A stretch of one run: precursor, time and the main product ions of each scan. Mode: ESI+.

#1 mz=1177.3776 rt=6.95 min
760.584[1000] 834.604[469] 810.598[206] 761.587[160] 1177.369[153] 782.564[117] 783.566[105] 184.073[95] 784.578[86] 833.585[71] 786.595[65] 811.602[59] 832.577[41] 762.596[38] 808.573[33] 835.608[32]

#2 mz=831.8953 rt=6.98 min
810.599[1000] 811.600[889] 184.073[378] 812.610[79]

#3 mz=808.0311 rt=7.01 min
787.601[1000] 786.599[908] 184.073[476] 788.603[242] 185.076[49]

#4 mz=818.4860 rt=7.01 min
760.583[1000] 184.073[483] 810.595[386] 677.548[245] 808.576[83] 811.603[65] 786.590[58] 506.355[38]

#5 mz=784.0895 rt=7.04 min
184.073[1000] 762.592[66] 761.585[55] 185.076[42] 763.592[38] 760.581[36]

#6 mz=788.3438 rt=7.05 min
184.073[1000] 185.076[233] 186.077[55] 125.000[36]

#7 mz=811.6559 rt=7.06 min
184.073[1000] 185.075[403] 808.996[169] 125.000[67] 525.372[31] 86.098[31]

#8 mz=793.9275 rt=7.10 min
652.534[1000] 184.072[310] 760.578[249] 786.595[119] 787.600[84] 651.528[70] 784.577[52] 758.563[52] 782.570[49] 783.572[41]

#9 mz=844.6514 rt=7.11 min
786.596[1000] 844.649[154] 184.073[106]

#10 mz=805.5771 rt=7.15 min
805.573[1000] 184.073[147] 787.604[130] 786.603[123] 502.331[78] 782.573[54] 506.358[53] 663.437[31] 185.077[28] 783.560[22] 783.622[17] 746.504[16] 802.993[15] 622.485[15] 507.366[13] 765.480[13] 603.533[13] 747.623[13]

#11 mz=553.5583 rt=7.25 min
535.528[1000] 265.271[514] 264.268[493] 517.516[140] 283.282[72] 282.279[67] 252.268[43] 253.271[43] 505.515[37]

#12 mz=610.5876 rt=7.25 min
610.583[1000] 575.492[311] 59.062[162] 593.501[46] 312.261[42] 338.275[34] 534.521[32] 339.284[30] 311.256[30] 264.268[27] 313.264[27] 265.274[17] 337.272[12] 283.276[10] 592.545[10]

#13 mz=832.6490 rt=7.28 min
774.598[1000] 773.507[463] 649.515[432] 184.073[326] 812.613[128] 813.618[103] 811.605[98] 810.594[84] 627.532[33]

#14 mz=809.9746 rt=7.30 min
184.074[1000] 750.511[226] 788.607[174] 787.604[168] 626.519[162] 786.600[110] 789.609[57] 185.076[50] 604.536[42] 791.646[35]

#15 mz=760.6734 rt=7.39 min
184.073[1000] 185.076[216] 742.627[63] 758.193[47]

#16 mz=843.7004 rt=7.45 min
785.649[1000] 843.698[178] 184.073[177]

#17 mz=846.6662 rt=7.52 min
788.613[1000] 846.660[206] 184.073[105]

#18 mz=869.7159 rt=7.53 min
811.662[1000] 869.712[178] 184.073[159] 811.590[112]

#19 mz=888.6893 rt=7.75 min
888.689[1000] 441.285[388] 431.385[121] 405.264[57] 789.616[51] 359.261[41] 423.276[35] 377.264[34] 844.559[30] 165.094[25] 184.073[22] 265.250[21] 829.541[18] 263.234[17] 458.312[17] 341.245[15] 343.258[15] 387.267[14]

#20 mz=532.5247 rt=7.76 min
532.526[1000] 151.098[442] 333.296[117] 195.038[115] 89.062[78] 522.603[56] 515.429[41] 133.087[35] 515.522[28] 143.018[22] 143.026[22] 515.498[14]

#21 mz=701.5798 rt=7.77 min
701.574[1000] 59.063[148] 184.075[44] 184.094[14]

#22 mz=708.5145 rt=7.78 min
708.506[1000] 663.456[617] 607.391[454] 495.262[229] 551.322[227] 667.229[194] 663.427[86] 667.261[37]

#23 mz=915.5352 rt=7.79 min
721.500[1000] 253.088[467] 721.534[197] 833.642[167] 195.038[141] 915.546[117] 857.491[109] 59.064[68] 855.608[61] 721.583[41] 184.071[37] 816.652[36] 280.093[35] 619.351[31]

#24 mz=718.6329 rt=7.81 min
718.628[1000] 100.114[235] 184.073[108] 658.470[83] 375.222[47] 83.084[31] 320.204[22] 55.059[21] 337.197[15] 322.204[15] 319.184[14] 319.200[7]

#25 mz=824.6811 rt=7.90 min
184.073[1000] 813.679[956] 776.587[271] 652.596[156] 766.566[47]

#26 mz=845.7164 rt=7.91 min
787.664[1000] 184.074[162] 845.714[135] 787.588[32]

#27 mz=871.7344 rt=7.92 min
813.680[1000] 184.074[148] 871.732[142]

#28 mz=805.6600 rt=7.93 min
747.613[1000] 184.075[688] 622.496[332] 788.675[299] 737.526[195] 746.597[175] 386.274[165] 746.480[160] 747.559[131] 800.654[113] 746.456[94] 185.074[90] 787.687[90] 745.485[87] 795.638[68] 773.670[67] 420.322[65] 737.581[65]

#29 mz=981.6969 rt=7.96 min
787.664[1000] 981.693[212] 184.074[121]

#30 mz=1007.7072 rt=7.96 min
813.680[1000] 1007.705[231] 184.074[108]

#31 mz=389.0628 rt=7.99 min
195.036[1000] 116.968[246] 371.054[205] 389.064[67] 134.979[32]

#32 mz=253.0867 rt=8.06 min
195.036[1000] 116.968[602] 59.063[406] 253.089[107] 134.978[48]

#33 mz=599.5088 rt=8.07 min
599.514[1000] 59.063[236] 564.503[99] 564.540[28]

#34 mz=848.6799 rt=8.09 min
790.630[1000] 184.074[506] 253.087[54] 789.479[44] 562.411[40] 789.624[37]

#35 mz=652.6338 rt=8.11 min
652.631[1000] 339.290[159] 603.534[142] 59.063[141] 617.554[67] 576.571[39] 650.544[34] 634.625[27] 634.573[20] 617.514[20] 265.248[17] 379.277[16] 355.323[10] 311.285[9] 85.108[7] 650.565[7] 634.606[7]

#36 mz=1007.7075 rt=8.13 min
813.678[1000] 1007.708[194] 184.074[108]

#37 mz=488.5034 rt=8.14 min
488.509[1000] 107.069[576] 471.468[546] 289.265[319] 275.267[267] 89.061[262] 303.295[184] 195.032[131] 471.490[102] 430.384[97]

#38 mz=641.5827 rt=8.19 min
606.542[1000] 641.580[277] 341.298[205] 340.292[125] 342.296[79] 604.534[73] 605.534[65] 339.293[56] 624.545[42] 596.583[30]

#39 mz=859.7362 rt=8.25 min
801.681[1000] 184.074[154] 859.730[149]

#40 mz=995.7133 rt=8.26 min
801.679[1000] 995.706[240] 184.073[126]

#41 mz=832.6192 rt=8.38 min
649.514[1000] 773.502[840] 184.071[619] 774.639[239] 385.273[211] 448.352[163] 814.683[153] 774.585[149] 627.528[112] 823.668[100] 774.668[95] 827.677[93] 508.298[85] 691.616[85] 355.091[81] 830.013[77] 185.076[68] 824.667[67]

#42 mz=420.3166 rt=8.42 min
420.317[1000] 403.233[820] 325.037[371] 411.316[298] 129.018[293] 185.082[226] 385.301[221] 361.226[191] 385.343[190] 157.014[178] 297.010[173] 313.003[168] 403.151[139] 367.336[136] 329.156[135] 217.038[127] 59.064[112] 329.168[107]

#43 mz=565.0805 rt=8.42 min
371.055[1000] 195.036[246] 329.009[120] 565.084[92] 310.996[42] 268.952[31] 353.048[31]

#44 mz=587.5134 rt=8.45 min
587.515[1000] 59.062[292] 195.038[228] 181.083[17]

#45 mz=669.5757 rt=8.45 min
59.063[1000] 606.594[237] 195.031[201]

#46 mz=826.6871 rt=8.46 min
815.697[1000] 184.073[401] 778.609[310] 654.611[158] 493.390[127] 767.600[106] 467.364[90] 749.594[43] 768.574[40] 791.673[39] 814.700[34] 655.623[30]

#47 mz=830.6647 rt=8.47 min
830.668[1000] 823.667[674] 184.073[440] 764.599[206] 822.671[163] 778.601[145] 772.570[145] 647.496[144] 640.605[132] 772.657[131] 772.601[125] 195.037[69] 823.708[68] 533.412[66] 185.078[64] 654.618[59] 601.505[58] 771.475[53]

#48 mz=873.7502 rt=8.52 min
815.695[1000] 873.751[166] 184.073[151]

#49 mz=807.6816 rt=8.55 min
807.674[1000] 184.074[126] 59.062[46] 747.586[35] 748.551[27] 185.075[25] 624.569[20] 624.498[18] 748.512[18] 385.272[16] 748.614[15] 748.582[13] 790.536[12] 507.417[10] 508.424[10] 747.526[10] 624.480[9] 602.525[8]

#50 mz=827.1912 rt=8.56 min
815.696[1000] 816.697[680] 184.073[484] 778.606[302] 779.608[196] 654.611[156] 808.693[142] 655.616[139] 185.076[38]

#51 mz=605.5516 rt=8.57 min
605.554[1000] 587.597[102] 265.269[101] 264.267[87] 217.019[51] 236.238[47] 237.240[43] 411.051[36] 282.281[30] 279.113[20] 135.115[14] 283.281[13] 279.100[10] 267.271[6] 264.287[6] 252.264[6]

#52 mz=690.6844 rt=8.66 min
690.685[1000] 59.063[104] 632.634[43] 337.264[18] 393.330[17] 688.450[15]

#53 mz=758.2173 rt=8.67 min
758.220[1000] 281.052[132] 503.102[119] 429.090[87] 341.019[74] 184.073[55] 355.068[50] 299.063[36] 221.083[34] 415.037[32] 149.047[15] 326.965[14] 359.022[12] 295.101[10] 369.119[8] 239.092[7] 191.006[6] 207.031[6]

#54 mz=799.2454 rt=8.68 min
799.246[1000] 411.048[343] 217.019[207] 605.064[104] 184.074[81] 782.569[59] 59.062[55] 587.057[53] 605.089[37] 760.561[25] 760.594[25] 780.573[20] 605.340[18] 587.079[15] 393.033[11]

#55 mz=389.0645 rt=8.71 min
195.036[1000] 116.968[272] 371.054[198] 389.067[68] 134.979[35]

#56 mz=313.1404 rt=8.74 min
91.057[1000] 149.022[739] 205.090[392] 267.179[141] 59.060[44]

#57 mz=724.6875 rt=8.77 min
724.685[1000] 369.353[392] 59.062[95] 619.604[93] 370.346[91] 618.628[74] 619.630[64] 707.524[63] 707.351[63] 280.262[49] 707.587[34] 707.382[31]

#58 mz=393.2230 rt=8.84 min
376.267[1000] 195.037[564] 149.024[554] 332.957[521] 340.207[493] 376.246[398] 150.027[388] 151.029[252] 217.015[238] 310.980[219] 358.288[212] 272.938[195] 265.180[162] 358.242[141] 358.209[106] 281.164[104] 332.986[102] 265.171[101]

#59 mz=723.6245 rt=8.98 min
706.508[1000] 672.630[381] 59.063[139] 580.349[118] 705.502[111] 632.631[100] 682.332[85] 650.626[71] 706.579[50] 74.097[45] 579.360[45] 335.217[43] 264.270[40] 454.216[40] 663.429[36] 529.229[32]

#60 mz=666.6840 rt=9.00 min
666.684[1000] 59.063[142] 648.662[126] 369.350[97] 631.557[92] 647.627[35] 311.315[32] 155.073[29] 298.302[16] 265.277[7]

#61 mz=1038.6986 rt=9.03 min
389.063[1000] 195.036[677] 371.054[668] 844.655[164] 844.734[117] 985.759[70] 1038.712[62] 371.082[43] 978.658[42] 978.419[42] 976.487[42] 116.966[35]

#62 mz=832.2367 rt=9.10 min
832.237[1000] 355.070[211] 281.054[45] 429.088[42] 503.113[35] 221.082[28] 184.073[28] 577.116[24] 773.502[20] 815.214[19] 815.227[19] 359.022[19] 299.061[13] 225.048[10] 341.011[10] 415.038[10] 341.026[10] 828.525[9]

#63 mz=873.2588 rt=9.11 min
873.250[1000] 184.071[66] 59.063[62] 855.704[45] 195.034[34] 814.606[26] 59.070[15] 185.076[12]

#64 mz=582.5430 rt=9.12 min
582.540[1000] 309.276[949] 337.310[346] 565.566[336] 281.242[284] 547.465[143] 565.515[132] 195.033[69] 388.215[69] 309.318[46] 537.555[41]

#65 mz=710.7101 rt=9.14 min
710.709[1000] 647.652[241] 59.064[89] 665.659[79] 264.269[30] 634.643[24] 646.629[24] 652.681[24] 675.626[20] 265.267[14] 493.419[14] 664.678[12] 669.230[11] 669.257[11] 278.284[11] 479.399[9] 437.345[9] 629.646[9]

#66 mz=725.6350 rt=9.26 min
725.640[1000] 59.064[123] 666.462[63] 708.652[37] 480.412[31] 690.609[27] 195.036[26] 165.089[18] 468.405[15] 721.648[9] 109.102[7]

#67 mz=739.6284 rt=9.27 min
739.621[1000] 680.614[140] 681.635[73] 59.064[43] 468.403[28] 195.039[23] 466.392[21] 440.392[20] 80.950[15] 721.576[9]

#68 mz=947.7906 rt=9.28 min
912.549[1000] 847.604[723] 290.134[705] 753.598[682] 59.062[530] 195.035[462] 59.068[318]

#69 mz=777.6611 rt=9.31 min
777.668[1000] 59.065[114] 577.516[84] 717.560[56] 195.039[39] 660.638[36] 660.660[36] 717.594[19]

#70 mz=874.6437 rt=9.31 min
874.642[1000] 680.620[934] 217.017[475] 575.460[33]

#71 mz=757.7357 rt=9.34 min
757.740[1000] 100.113[231] 697.584[162] 641.629[102] 337.240[35] 338.244[31] 355.256[27] 361.352[27] 360.352[27] 184.071[25] 356.251[24] 696.576[16] 715.606[13] 83.086[11] 416.310[10]

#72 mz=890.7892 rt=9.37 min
855.738[1000] 573.486[242] 599.502[214] 577.515[207] 601.516[200] 591.491[164] 590.483[126] 603.529[123] 593.505[109] 592.500[105] 575.501[102] 617.503[92] 873.746[90] 602.520[75] 576.506[70] 837.730[69] 261.222[50] 589.477[48]

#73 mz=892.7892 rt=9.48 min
892.781[1000] 857.757[532] 575.502[452] 603.533[343] 601.516[311] 577.516[229] 875.753[85] 593.506[70] 592.490[50] 839.734[45] 605.537[33] 827.661[32] 834.585[31] 596.465[27] 875.701[26] 807.627[23] 845.655[22] 875.796[21]

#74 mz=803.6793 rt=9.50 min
803.685[1000] 785.730[85] 59.063[78] 522.516[65] 523.537[61] 185.069[37] 523.519[35] 785.766[26] 184.075[23] 522.538[19] 219.174[17] 506.428[14] 504.498[14] 785.798[12] 786.707[11] 600.513[10] 121.100[9]

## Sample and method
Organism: Homo sapiens
Study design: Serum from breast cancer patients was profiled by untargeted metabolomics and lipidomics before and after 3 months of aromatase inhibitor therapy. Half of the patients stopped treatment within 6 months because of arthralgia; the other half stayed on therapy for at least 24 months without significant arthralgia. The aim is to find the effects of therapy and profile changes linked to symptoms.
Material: serum
Clinical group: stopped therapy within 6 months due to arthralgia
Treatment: aromatase inhibitor therapy
Time: 3 months
Method: positive mode
Title: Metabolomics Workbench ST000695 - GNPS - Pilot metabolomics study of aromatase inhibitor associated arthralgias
